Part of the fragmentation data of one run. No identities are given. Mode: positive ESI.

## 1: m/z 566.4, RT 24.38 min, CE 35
ProductMz | rel_int
----- | -----
322.4 | 54
323.5 | 79
435.5 | 83
436.4 | 244
454.5 | 52
549.6 | 999

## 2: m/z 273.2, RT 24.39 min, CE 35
ProductMz | rel_int
----- | -----
135.1 | 56
169.2 | 45
173.2 | 52
179.2 | 57
182.3 | 80
189.3 | 68
199.2 | 84
202.5 | 48
213.3 | 58
215.2 | 188
216.1 | 62
217.2 | 86
226.9 | 214
228.1 | 70
230.2 | 72
231.4 | 455
232.1 | 917
237.4 | 99
244.1 | 126
245.2 | 242
249.7 | 166
250.4 | 67
252.2 | 57
255.1 | 999
256.2 | 176
258.2 | 386
259.3 | 333
273.1 | 159

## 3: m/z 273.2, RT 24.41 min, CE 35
ProductMz | rel_int
----- | -----
135.1 | 65
147.1 | 44
155.2 | 64
161.1 | 47
185.1 | 70
189.3 | 53
205.0 | 71
211.2 | 45
213.0 | 48
215.2 | 216
217.2 | 101
227.2 | 155
228.4 | 78
229.4 | 110
230.4 | 222
231.4 | 530
232.1 | 633
237.1 | 51
241.4 | 67
244.4 | 130
245.3 | 205
249.8 | 96
252.1 | 48
255.1 | 999
256.2 | 179
258.2 | 242
259.3 | 301
273.4 | 270

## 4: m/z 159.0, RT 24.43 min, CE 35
ProductMz | rel_int
----- | -----
91.0 | 95
97.0 | 999
107.0 | 60
113.0 | 50
115.0 | 200
116.9 | 92
117.9 | 139
129.0 | 97
131.0 | 49
138.1 | 80

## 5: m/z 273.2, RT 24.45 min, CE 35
ProductMz | rel_int
----- | -----
155.0 | 60
161.1 | 67
175.1 | 80
183.1 | 41
187.0 | 65
199.2 | 50
201.1 | 53
203.0 | 82
215.1 | 275
216.6 | 80
217.4 | 71
224.1 | 44
226.6 | 69
227.3 | 99
231.0 | 388
232.0 | 915
237.2 | 51
238.1 | 47
244.5 | 73
245.4 | 114
249.9 | 109
255.1 | 999
256.2 | 151
257.1 | 53
258.2 | 114
259.3 | 436
264.3 | 62
273.2 | 135

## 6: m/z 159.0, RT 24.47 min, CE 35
ProductMz | rel_int
----- | -----
91.0 | 111
96.9 | 999
107.0 | 53
113.0 | 58
114.9 | 233
116.9 | 77
118.0 | 155
129.0 | 98
131.1 | 32
137.9 | 39
138.6 | 39
147.1 | 55

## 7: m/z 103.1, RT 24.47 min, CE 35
ProductMz | rel_int
----- | -----
59.9 | 743
81.8 | 999
90.7 | 701
99.5 | 37

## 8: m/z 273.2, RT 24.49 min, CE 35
ProductMz | rel_int
----- | -----
108.0 | 114
169.3 | 55
174.2 | 52
175.3 | 53
196.2 | 591
199.3 | 68
214.2 | 97
215.1 | 144
216.2 | 72
226.4 | 104
227.1 | 339
228.3 | 143
229.1 | 77
230.3 | 340
231.1 | 942
232.0 | 767
233.0 | 110
237.2 | 69
244.2 | 81
245.2 | 135
249.9 | 90
254.2 | 489
255.1 | 999
256.2 | 267
257.2 | 222
258.1 | 72
259.2 | 260
273.2 | 172

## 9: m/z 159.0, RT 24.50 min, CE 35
ProductMz | rel_int
----- | -----
91.0 | 106
96.9 | 999
106.9 | 41
113.1 | 58
115.0 | 186
116.9 | 71
117.9 | 148
129.0 | 95
131.1 | 38
138.2 | 67
141.2 | 37
146.9 | 51
147.5 | 31

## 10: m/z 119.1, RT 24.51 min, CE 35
ProductMz | rel_int
----- | -----
60.0 | 172
69.0 | 257
72.9 | 36
91.1 | 326
96.9 | 33
98.4 | 999
99.1 | 120
101.0 | 46
106.8 | 56
107.4 | 331
108.0 | 88
109.9 | 699
118.9 | 235

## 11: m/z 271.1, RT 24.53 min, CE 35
ProductMz | rel_int
----- | -----
169.1 | 61
174.2 | 86
196.1 | 515
199.3 | 81
213.2 | 64
214.3 | 137
215.1 | 140
216.3 | 68
226.2 | 54
227.2 | 251
228.2 | 104
229.1 | 82
230.2 | 264
231.1 | 999
232.0 | 533
233.0 | 82
237.1 | 52
244.3 | 91
245.3 | 83
248.6 | 90
249.5 | 88
252.0 | 56
254.3 | 425
255.2 | 776
256.2 | 194
257.2 | 148
258.2 | 112
259.2 | 205

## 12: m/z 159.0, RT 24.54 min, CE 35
ProductMz | rel_int
----- | -----
91.0 | 105
96.9 | 999
107.0 | 51
112.9 | 57
114.1 | 35
114.9 | 182
117.0 | 104
117.9 | 137
128.9 | 101
131.1 | 38
137.9 | 35
138.6 | 41
146.9 | 35

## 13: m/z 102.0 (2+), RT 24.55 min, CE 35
ProductMz | rel_int
----- | -----
59.9 | 615
81.8 | 999
82.5 | 41
90.8 | 656
99.6 | 38
111.2 | 36

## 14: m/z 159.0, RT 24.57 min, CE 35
ProductMz | rel_int
----- | -----
90.9 | 46
96.9 | 367
106.9 | 484
115.0 | 79
116.1 | 44
116.9 | 999
117.9 | 49
128.8 | 42
137.8 | 65
138.8 | 39
141.1 | 37
146.4 | 63

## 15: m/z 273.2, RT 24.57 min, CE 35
ProductMz | rel_int
----- | -----
133.0 | 41
147.1 | 55
149.3 | 87
155.0 | 41
161.2 | 49
173.2 | 59
181.0 | 46
202.3 | 50
205.1 | 49
213.1 | 60
215.2 | 146
216.8 | 54
217.4 | 41
227.2 | 182
229.0 | 65
230.2 | 76
231.4 | 201
232.0 | 746
237.2 | 76
244.5 | 56
245.3 | 223
249.7 | 120
255.1 | 999
256.1 | 227
258.2 | 204
259.2 | 350
261.3 | 65
273.4 | 254

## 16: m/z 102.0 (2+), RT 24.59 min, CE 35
ProductMz | rel_int
----- | -----
59.9 | 699
81.8 | 999
90.7 | 699
99.8 | 42
111.2 | 33

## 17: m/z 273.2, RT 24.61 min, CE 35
ProductMz | rel_int
----- | -----
133.2 | 44
161.1 | 47
169.0 | 46
173.1 | 44
175.3 | 46
182.2 | 52
191.1 | 43
195.2 | 58
198.1 | 50
203.4 | 49
213.4 | 46
214.1 | 78
215.2 | 142
217.1 | 83
227.1 | 207
230.1 | 53
231.4 | 575
232.1 | 778
237.3 | 64
241.5 | 64
244.9 | 238
246.2 | 78
249.9 | 174
255.1 | 999
256.2 | 163
258.2 | 253
259.2 | 383
273.2 | 222

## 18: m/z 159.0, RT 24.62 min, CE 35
ProductMz | rel_int
----- | -----
91.0 | 93
96.9 | 999
106.9 | 44
112.9 | 55
115.0 | 178
117.0 | 83
117.9 | 166
129.0 | 88
131.1 | 44
138.0 | 44
146.9 | 40

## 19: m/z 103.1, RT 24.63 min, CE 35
ProductMz | rel_int
----- | -----
59.9 | 489
81.8 | 999
90.8 | 634

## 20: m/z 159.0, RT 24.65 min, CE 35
ProductMz | rel_int
----- | -----
90.9 | 38
97.0 | 369
106.9 | 482
115.0 | 84
116.3 | 66
116.9 | 999
118.0 | 51
129.0 | 36
137.7 | 62
141.1 | 40
146.3 | 43
147.1 | 34

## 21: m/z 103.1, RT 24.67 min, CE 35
ProductMz | rel_int
----- | -----
59.9 | 956
81.8 | 999
90.7 | 694
99.3 | 32

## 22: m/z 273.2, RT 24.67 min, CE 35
ProductMz | rel_int
----- | -----
105.4 | 56
147.3 | 54
173.2 | 68
175.3 | 52
181.1 | 39
187.1 | 55
211.2 | 47
215.2 | 141
222.3 | 43
223.2 | 88
227.1 | 197
228.2 | 59
229.2 | 72
230.5 | 95
231.3 | 426
232.2 | 999
233.1 | 54
237.3 | 110
245.2 | 171
246.3 | 93
249.8 | 75
252.4 | 43
253.4 | 58
255.1 | 956
256.2 | 145
258.3 | 246
259.3 | 444
273.1 | 199

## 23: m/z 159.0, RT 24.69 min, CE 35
ProductMz | rel_int
----- | -----
91.0 | 39
97.0 | 361
107.1 | 465
114.0 | 30
114.9 | 73
116.0 | 33
117.0 | 999
118.0 | 53
129.0 | 36
137.8 | 47
138.7 | 34
146.6 | 64
147.5 | 46

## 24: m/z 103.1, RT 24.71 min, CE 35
ProductMz | rel_int
----- | -----
60.0 | 636
81.9 | 999
90.7 | 591

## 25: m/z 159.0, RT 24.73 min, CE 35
ProductMz | rel_int
----- | -----
91.0 | 48
96.9 | 360
106.9 | 456
114.9 | 74
116.0 | 44
117.0 | 999
117.9 | 52
128.9 | 30
137.4 | 50
138.4 | 36
141.1 | 43
146.3 | 47
147.2 | 36

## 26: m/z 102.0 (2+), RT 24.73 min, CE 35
ProductMz | rel_int
----- | -----
59.9 | 577
81.8 | 999
90.7 | 703
99.8 | 40
102.4 | 34

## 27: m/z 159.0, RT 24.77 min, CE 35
ProductMz | rel_int
----- | -----
90.9 | 48
97.0 | 400
106.9 | 484
115.0 | 80
116.9 | 999
118.0 | 56
128.9 | 41
137.2 | 43
138.3 | 57
141.0 | 34
146.3 | 42

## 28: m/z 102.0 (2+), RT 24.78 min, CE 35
ProductMz | rel_int
----- | -----
59.9 | 870
81.8 | 999
90.7 | 602
99.6 | 34

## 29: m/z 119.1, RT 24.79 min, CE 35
ProductMz | rel_int
----- | -----
60.0 | 260
69.0 | 441
77.2 | 54
87.0 | 50
88.1 | 59
91.0 | 304
92.3 | 39
98.3 | 999
99.2 | 71
100.1 | 40
101.0 | 73
107.2 | 684
108.0 | 35
110.1 | 878
113.2 | 54
116.4 | 93
119.0 | 428

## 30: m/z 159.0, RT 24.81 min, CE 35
ProductMz | rel_int
----- | -----
90.9 | 42
96.9 | 379
107.0 | 474
115.0 | 70
116.3 | 79
116.9 | 999
117.9 | 44
129.0 | 44
137.4 | 54
138.4 | 44
141.1 | 46
146.7 | 31

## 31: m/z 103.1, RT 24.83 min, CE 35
ProductMz | rel_int
----- | -----
60.0 | 579
81.9 | 999
90.8 | 562
99.8 | 32

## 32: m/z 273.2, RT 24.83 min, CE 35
ProductMz | rel_int
----- | -----
129.2 | 43
161.2 | 78
175.1 | 45
187.2 | 50
189.2 | 41
199.2 | 49
205.1 | 55
213.2 | 67
215.1 | 145
216.1 | 48
217.2 | 60
227.1 | 160
228.4 | 80
229.2 | 100
230.3 | 55
231.4 | 609
232.2 | 783
237.1 | 56
243.6 | 87
245.1 | 223
248.5 | 56
249.9 | 175
255.2 | 999
256.2 | 143
258.2 | 180
259.2 | 314
264.0 | 122
273.3 | 138

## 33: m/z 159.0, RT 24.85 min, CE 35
ProductMz | rel_int
----- | -----
91.0 | 51
96.9 | 361
107.0 | 463
114.1 | 32
115.0 | 69
117.0 | 999
118.0 | 58
129.0 | 42
137.3 | 51
138.3 | 40
146.3 | 51
147.3 | 34

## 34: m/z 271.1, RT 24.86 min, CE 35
ProductMz | rel_int
----- | -----
161.2 | 58
173.3 | 35
175.3 | 49
185.3 | 37
191.3 | 46
199.2 | 64
203.2 | 59
213.2 | 92
214.3 | 86
215.1 | 172
216.0 | 50
217.2 | 154
218.1 | 40
227.3 | 173
229.2 | 38
230.2 | 54
231.4 | 677
232.0 | 862
237.4 | 82
241.2 | 58
245.2 | 201
249.2 | 48
250.0 | 159
253.1 | 44
255.1 | 999
256.2 | 248
258.5 | 244
259.3 | 300

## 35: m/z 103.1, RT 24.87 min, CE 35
ProductMz | rel_int
----- | -----
59.9 | 645
81.9 | 999
90.8 | 620

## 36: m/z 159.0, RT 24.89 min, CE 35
ProductMz | rel_int
----- | -----
91.0 | 47
96.9 | 382
106.9 | 474
114.9 | 77
116.0 | 41
117.0 | 999
118.0 | 56
128.9 | 34
137.4 | 63
138.3 | 33
141.0 | 35
146.4 | 56

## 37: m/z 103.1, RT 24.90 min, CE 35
ProductMz | rel_int
----- | -----
59.9 | 535
81.9 | 999
82.6 | 32
90.7 | 513

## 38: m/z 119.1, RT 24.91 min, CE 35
ProductMz | rel_int
----- | -----
59.9 | 180
69.0 | 352
73.1 | 41
76.9 | 43
91.1 | 232
98.3 | 999
99.0 | 38
101.0 | 49
104.3 | 66
107.3 | 465
108.0 | 55
110.0 | 730
110.6 | 101
116.1 | 88
119.0 | 278

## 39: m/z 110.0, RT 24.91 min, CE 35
ProductMz | rel_int
----- | -----
89.5 | 999
98.4 | 609

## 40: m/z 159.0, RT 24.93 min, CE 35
ProductMz | rel_int
----- | -----
91.0 | 44
97.0 | 354
106.9 | 472
115.1 | 69
116.9 | 999
117.9 | 57
129.0 | 33
137.4 | 59
138.4 | 41
141.1 | 41
146.6 | 44

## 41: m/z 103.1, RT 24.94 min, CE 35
ProductMz | rel_int
----- | -----
60.0 | 631
81.8 | 999
90.7 | 678
99.7 | 42

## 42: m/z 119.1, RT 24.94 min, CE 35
ProductMz | rel_int
----- | -----
60.0 | 260
69.1 | 341
90.9 | 239
98.3 | 999
99.1 | 151
105.5 | 54
106.6 | 141
107.5 | 278
110.0 | 607
112.3 | 34
115.9 | 43
118.9 | 272

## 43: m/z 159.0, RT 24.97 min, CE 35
ProductMz | rel_int
----- | -----
91.0 | 46
97.0 | 407
106.9 | 488
114.1 | 31
115.0 | 70
116.0 | 35
117.0 | 999
117.9 | 50
129.0 | 35
137.6 | 67
141.2 | 41
146.2 | 41

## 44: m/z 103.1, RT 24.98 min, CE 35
ProductMz | rel_int
----- | -----
59.9 | 853
81.8 | 999
90.7 | 550
99.6 | 48

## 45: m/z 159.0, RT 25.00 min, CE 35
ProductMz | rel_int
----- | -----
91.0 | 42
96.9 | 387
106.9 | 462
113.0 | 30
114.0 | 30
115.0 | 74
116.9 | 999
118.0 | 57
129.0 | 37
137.3 | 51
138.3 | 51
141.0 | 45
146.3 | 48

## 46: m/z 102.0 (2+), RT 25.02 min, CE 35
ProductMz | rel_int
----- | -----
59.9 | 765
81.8 | 999
90.7 | 664

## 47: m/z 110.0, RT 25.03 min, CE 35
ProductMz | rel_int
----- | -----
89.6 | 999
98.4 | 369

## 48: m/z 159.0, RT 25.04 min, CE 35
ProductMz | rel_int
----- | -----
91.0 | 49
97.0 | 413
107.0 | 498
115.0 | 65
116.1 | 48
117.0 | 999
117.9 | 60
129.0 | 38
137.4 | 65
138.3 | 56
141.1 | 36
146.3 | 54
147.3 | 31

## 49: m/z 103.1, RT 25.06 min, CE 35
ProductMz | rel_int
----- | -----
60.0 | 997
81.9 | 999
90.7 | 664

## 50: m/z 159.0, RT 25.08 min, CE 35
ProductMz | rel_int
----- | -----
90.9 | 40
96.9 | 358
106.9 | 444
115.0 | 82
116.9 | 999
117.9 | 56
129.1 | 44
137.4 | 58
138.3 | 57
141.0 | 32
146.3 | 49
147.3 | 38

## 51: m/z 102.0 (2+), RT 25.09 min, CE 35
ProductMz | rel_int
----- | -----
59.9 | 761
81.8 | 999
82.5 | 42
90.7 | 549

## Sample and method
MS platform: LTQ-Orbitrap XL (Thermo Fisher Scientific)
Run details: blank or medium control
Project: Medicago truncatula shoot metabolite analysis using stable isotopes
